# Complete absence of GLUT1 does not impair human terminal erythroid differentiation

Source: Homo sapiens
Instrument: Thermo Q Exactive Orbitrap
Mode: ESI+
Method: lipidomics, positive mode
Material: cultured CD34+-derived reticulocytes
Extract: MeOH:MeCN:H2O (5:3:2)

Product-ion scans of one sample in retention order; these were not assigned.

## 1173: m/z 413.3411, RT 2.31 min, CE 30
dominant [70-100%]: 59.061 92.103
major [30-70%]: 138.015
minor [10-30%]: 107.112 119.970

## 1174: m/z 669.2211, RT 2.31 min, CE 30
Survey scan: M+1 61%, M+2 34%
dominant [70-100%]: 59.061
trace [0-10%]: 84.945 92.102 265.716 328.399

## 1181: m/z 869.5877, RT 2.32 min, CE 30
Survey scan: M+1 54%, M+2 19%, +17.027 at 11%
dominant [70-100%]: 92.104
major [30-70%]: 411.154
minor [10-30%]: 247.190 428.119 646.401 806.313

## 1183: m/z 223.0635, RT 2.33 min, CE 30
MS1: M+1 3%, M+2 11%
dominant [70-100%]: 149.023
major [30-70%]: 72.892 90.010 92.103 109.102

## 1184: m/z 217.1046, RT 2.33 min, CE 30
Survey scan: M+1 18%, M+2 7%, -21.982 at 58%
dominant [70-100%]: 217.105
minor [10-30%]: 92.101
trace [0-10%]: 92.106 96.013 109.942 125.940 152.938 155.070 194.010

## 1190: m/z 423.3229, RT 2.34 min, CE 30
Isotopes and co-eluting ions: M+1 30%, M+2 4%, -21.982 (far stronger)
dominant [70-100%]: 92.103 423.321
major [30-70%]: 59.061 385.689
minor [10-30%]: 67.067 336.784 382.943

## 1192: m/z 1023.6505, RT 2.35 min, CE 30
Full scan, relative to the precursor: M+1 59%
dominant [70-100%]: 92.106 200.053 809.798 848.503

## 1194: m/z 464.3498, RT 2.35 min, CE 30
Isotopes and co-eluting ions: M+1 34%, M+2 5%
dominant [70-100%]: 423.323
minor [10-30%]: 92.104
trace [0-10%]: 51.048 59.061 71.936 141.968 153.164 182.847 277.896 416.334

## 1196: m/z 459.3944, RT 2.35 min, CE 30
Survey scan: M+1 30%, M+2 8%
dominant [70-100%]: 59.061
trace [0-10%]: 85.002 115.125 128.908 147.161 255.950 296.885 398.197

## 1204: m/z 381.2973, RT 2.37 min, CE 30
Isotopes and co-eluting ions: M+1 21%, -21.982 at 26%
dominant [70-100%]: 92.104 381.297
minor [10-30%]: 265.270 361.831

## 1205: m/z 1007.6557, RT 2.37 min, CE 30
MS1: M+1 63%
dominant [70-100%]: 92.105 438.106
major [30-70%]: 71.817 95.647 181.756

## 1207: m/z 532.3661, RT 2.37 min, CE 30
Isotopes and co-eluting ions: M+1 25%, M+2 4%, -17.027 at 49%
dominant [70-100%]: 59.061
minor [10-30%]: 51.963 92.101 92.106

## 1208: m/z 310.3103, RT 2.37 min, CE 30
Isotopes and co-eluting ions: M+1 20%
dominant [70-100%]: 83.086 310.309
major [30-70%]: 66.095 67.913 141.180 151.059 268.705

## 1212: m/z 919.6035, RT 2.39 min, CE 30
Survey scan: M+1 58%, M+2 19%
dominant [70-100%]: 92.104
major [30-70%]: 100.870 184.074 353.664 400.727

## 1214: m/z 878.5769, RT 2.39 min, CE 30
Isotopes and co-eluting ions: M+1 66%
dominant [70-100%]: 415.175
major [30-70%]: 184.073 219.174 471.236 527.299
minor [10-30%]: 83.050 92.056 163.112 172.926 173.094 256.235 444.973 563.227 675.348 693.066

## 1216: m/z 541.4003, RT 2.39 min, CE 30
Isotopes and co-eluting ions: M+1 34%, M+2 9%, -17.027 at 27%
dominant [70-100%]: 59.061
minor [10-30%]: 92.104
trace [0-10%]: 55.043 107.946 116.958 123.117 141.059 214.050 223.926 251.203

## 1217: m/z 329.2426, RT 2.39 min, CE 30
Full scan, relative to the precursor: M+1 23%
dominant [70-100%]: 92.104
major [30-70%]: 87.042 95.880 104.894 122.042 224.168 329.242

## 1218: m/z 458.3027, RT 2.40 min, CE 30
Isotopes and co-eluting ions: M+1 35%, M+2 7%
dominant [70-100%]: 192.041
major [30-70%]: 59.061 174.031 175.015
minor [10-30%]: 92.100 92.105 121.888 133.988 151.014 167.037 255.227 426.677

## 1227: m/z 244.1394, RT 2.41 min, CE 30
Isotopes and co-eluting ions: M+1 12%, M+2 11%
dominant [70-100%]: 119.019 142.035 161.066
major [30-70%]: 179.076
minor [10-30%]: 101.009 137.029 160.045
trace [0-10%]: 68.943 92.100 92.106 143.055 184.082

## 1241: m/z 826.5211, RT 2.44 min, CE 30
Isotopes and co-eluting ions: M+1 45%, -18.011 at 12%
dominant [70-100%]: 99.081 184.073
major [30-70%]: 71.086 85.101 218.858 518.577 519.407 641.516
minor [10-30%]: 154.043 179.779

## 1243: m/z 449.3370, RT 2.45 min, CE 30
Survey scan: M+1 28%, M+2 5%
dominant [70-100%]: 59.061

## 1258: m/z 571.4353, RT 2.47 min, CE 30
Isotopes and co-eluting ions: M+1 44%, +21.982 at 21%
dominant [70-100%]: 383.331
minor [10-30%]: 59.061
trace [0-10%]: 109.003 205.821 206.828 383.282

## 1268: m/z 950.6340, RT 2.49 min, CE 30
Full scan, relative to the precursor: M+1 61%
dominant [70-100%]: 259.169
trace [0-10%]: 85.029 203.106 219.174 221.118 267.121 415.175 527.304 543.294 691.345 747.404

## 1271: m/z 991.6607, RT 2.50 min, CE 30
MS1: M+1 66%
dominant [70-100%]: 92.104
minor [10-30%]: 105.940 172.932 429.946 865.618 877.814

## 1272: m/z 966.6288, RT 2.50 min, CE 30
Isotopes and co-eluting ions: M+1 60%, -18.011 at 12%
dominant [70-100%]: 237.110
major [30-70%]: 293.174
minor [10-30%]: 92.105 95.063 169.794 171.205 209.116 259.956 345.208 403.978 424.456 437.077 482.400 639.297 747.103 807.953

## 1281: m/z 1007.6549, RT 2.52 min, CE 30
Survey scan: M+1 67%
dominant [70-100%]: 92.102
major [30-70%]: 94.948 153.015 599.998 707.899

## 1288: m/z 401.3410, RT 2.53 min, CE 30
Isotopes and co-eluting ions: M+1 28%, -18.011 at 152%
dominant [70-100%]: 59.061 401.340
major [30-70%]: 92.102 383.327
minor [10-30%]: 155.106 198.136 347.820

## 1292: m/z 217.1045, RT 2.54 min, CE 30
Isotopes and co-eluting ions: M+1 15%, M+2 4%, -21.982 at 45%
dominant [70-100%]: 217.105
minor [10-30%]: 92.101
trace [0-10%]: 112.107 114.092 155.070 167.953

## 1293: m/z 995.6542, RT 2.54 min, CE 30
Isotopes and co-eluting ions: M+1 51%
dominant [70-100%]: 92.103
major [30-70%]: 198.248 257.866 564.208 671.766
minor [10-30%]: 310.899 327.913 747.294

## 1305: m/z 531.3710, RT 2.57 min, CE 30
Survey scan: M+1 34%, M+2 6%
dominant [70-100%]: 59.061
minor [10-30%]: 92.102
trace [0-10%]: 119.087 315.388 331.177 510.423

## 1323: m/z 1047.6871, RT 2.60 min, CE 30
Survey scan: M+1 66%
dominant [70-100%]: 92.103
major [30-70%]: 97.411 121.205 125.733 129.984 161.270 250.604 565.001

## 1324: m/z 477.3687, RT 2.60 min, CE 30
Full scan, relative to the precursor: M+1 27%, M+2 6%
dominant [70-100%]: 59.061
trace [0-10%]: 55.084 180.198 188.197

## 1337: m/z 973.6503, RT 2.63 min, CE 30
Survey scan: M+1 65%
dominant [70-100%]: 92.105
major [30-70%]: 149.124 598.425 774.276
minor [10-30%]: 149.989 235.924

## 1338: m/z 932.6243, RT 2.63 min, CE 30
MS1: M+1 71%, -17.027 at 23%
dominant [70-100%]: 259.169
minor [10-30%]: 92.101
trace [0-10%]: 134.944 194.104 203.107 305.011 648.098

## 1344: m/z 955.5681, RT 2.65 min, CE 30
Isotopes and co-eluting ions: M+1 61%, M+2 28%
dominant [70-100%]: 955.563
major [30-70%]: 92.100
minor [10-30%]: 69.087 92.106 105.966 208.132 389.904 738.066

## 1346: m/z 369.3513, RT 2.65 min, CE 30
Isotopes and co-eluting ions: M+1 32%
dominant [70-100%]: 369.350
major [30-70%]: 81.070 95.086 135.117 147.117 161.132
minor [10-30%]: 69.071 87.904 92.102 107.085 109.101 123.117 133.101 149.133 163.147 175.147 183.025 261.260 265.055 317.266 326.320

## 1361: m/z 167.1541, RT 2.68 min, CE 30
dominant [70-100%]: 149.023 167.154
trace [0-10%]: 92.101 121.101 138.115 149.096

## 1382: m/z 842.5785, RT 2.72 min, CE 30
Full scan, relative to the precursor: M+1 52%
dominant [70-100%]: 59.061
minor [10-30%]: 184.074
trace [0-10%]: 92.101 92.105 147.118 156.815 582.171 614.323 614.431

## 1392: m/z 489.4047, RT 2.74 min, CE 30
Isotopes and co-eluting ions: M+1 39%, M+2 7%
dominant [70-100%]: 59.061
minor [10-30%]: 92.101 92.106
trace [0-10%]: 163.149 236.110 250.857

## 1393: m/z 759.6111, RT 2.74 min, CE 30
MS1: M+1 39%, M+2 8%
dominant [70-100%]: 184.073
minor [10-30%]: 92.100 92.106 607.045
trace [0-10%]: 62.907 152.179

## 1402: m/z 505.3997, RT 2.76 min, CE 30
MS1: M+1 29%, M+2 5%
dominant [70-100%]: 59.061
minor [10-30%]: 92.104
trace [0-10%]: 90.958 162.054 192.958 199.220 362.337

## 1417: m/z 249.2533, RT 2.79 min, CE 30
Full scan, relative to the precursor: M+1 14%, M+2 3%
dominant [70-100%]: 132.138
major [30-70%]: 118.123
trace [0-10%]: 57.913 92.104

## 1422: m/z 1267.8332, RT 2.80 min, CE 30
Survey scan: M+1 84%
dominant [70-100%]: 92.101
major [30-70%]: 194.227 200.895 552.659 942.313

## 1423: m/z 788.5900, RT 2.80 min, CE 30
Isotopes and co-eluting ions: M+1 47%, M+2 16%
dominant [70-100%]: 184.073
minor [10-30%]: 92.102
trace [0-10%]: 64.018 81.070 86.097 95.086 603.532 730.530 743.087

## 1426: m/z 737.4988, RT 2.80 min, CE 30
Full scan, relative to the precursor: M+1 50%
dominant [70-100%]: 59.061
minor [10-30%]: 92.101 92.107
trace [0-10%]: 59.021 308.934 380.934 383.400 506.941 533.034 565.068 581.172

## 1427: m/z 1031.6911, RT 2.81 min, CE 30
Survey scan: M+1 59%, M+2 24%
dominant [70-100%]: 92.101 92.105 102.048 167.806 204.974 330.877 399.837 470.513 753.787 932.034

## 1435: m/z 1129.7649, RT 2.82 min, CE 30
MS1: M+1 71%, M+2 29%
dominant [70-100%]: 92.102
major [30-70%]: 92.107 597.815 642.939

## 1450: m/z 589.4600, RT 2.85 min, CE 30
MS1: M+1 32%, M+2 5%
dominant [70-100%]: 59.061
minor [10-30%]: 97.863 118.054 169.200 273.205

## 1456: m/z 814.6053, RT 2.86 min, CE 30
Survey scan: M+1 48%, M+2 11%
dominant [70-100%]: 184.073
minor [10-30%]: 629.549
trace [0-10%]: 57.071 67.055 71.086 81.071 83.086 85.102 86.097 92.101 92.106 93.070 95.086 107.086 109.102 121.101 341.306

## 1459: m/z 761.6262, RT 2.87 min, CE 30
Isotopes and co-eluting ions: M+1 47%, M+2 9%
dominant [70-100%]: 184.073
trace [0-10%]: 86.097 92.100 92.105 124.999 161.121 433.119

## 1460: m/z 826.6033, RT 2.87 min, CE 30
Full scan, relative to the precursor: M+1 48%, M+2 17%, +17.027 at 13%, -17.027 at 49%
dominant [70-100%]: 184.073
minor [10-30%]: 92.102
trace [0-10%]: 70.981 174.212 402.313

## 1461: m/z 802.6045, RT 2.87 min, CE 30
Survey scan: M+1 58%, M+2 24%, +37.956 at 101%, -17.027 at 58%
dominant [70-100%]: 184.073
trace [0-10%]: 76.922 86.097 125.000 142.167 162.933 308.126 619.471 658.674

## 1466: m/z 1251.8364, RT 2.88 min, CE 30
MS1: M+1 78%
dominant [70-100%]: 92.104
major [30-70%]: 169.853
minor [10-30%]: 92.098 194.923 244.967 517.259

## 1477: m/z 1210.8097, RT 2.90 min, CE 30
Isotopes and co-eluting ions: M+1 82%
dominant [70-100%]: 259.169
minor [10-30%]: 203.107
trace [0-10%]: 92.101 188.082 217.158 219.174 221.117 259.210 415.174 527.297

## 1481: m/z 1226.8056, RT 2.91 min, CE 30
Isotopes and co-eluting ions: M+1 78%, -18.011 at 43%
dominant [70-100%]: 237.112
major [30-70%]: 92.104 219.174 293.174
minor [10-30%]: 209.115 580.605 1049.611

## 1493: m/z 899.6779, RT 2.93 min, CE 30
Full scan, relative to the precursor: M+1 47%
dominant [70-100%]: 184.073
minor [10-30%]: 86.097 92.101 92.107 526.335 798.706
trace [0-10%]: 179.202 240.209 352.389 403.088 431.441 506.279

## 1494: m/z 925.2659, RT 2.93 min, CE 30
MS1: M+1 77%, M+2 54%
dominant [70-100%]: 73.987 74.914 92.115 261.091

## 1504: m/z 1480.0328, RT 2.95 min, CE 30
dominant [70-100%]: 599.502
major [30-70%]: 313.274
minor [10-30%]: 170.745 200.609 221.403 376.359

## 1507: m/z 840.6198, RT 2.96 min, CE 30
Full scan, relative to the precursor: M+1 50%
dominant [70-100%]: 184.073
trace [0-10%]: 86.097 92.105 782.564

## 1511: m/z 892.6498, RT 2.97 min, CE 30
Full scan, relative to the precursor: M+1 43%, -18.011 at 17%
dominant [70-100%]: 184.073
minor [10-30%]: 92.102
trace [0-10%]: 86.097 90.968 382.074 411.972 468.251 490.815 512.123 774.055

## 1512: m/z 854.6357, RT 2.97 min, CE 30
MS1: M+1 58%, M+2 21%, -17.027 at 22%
dominant [70-100%]: 184.073
trace [0-10%]: 86.097 92.104 446.162 796.581

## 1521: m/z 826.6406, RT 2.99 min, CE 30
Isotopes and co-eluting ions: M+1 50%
dominant [70-100%]: 184.073
trace [0-10%]: 86.097 768.589

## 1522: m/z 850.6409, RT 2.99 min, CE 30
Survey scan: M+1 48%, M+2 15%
dominant [70-100%]: 184.073
trace [0-10%]: 86.097 92.104 125.000
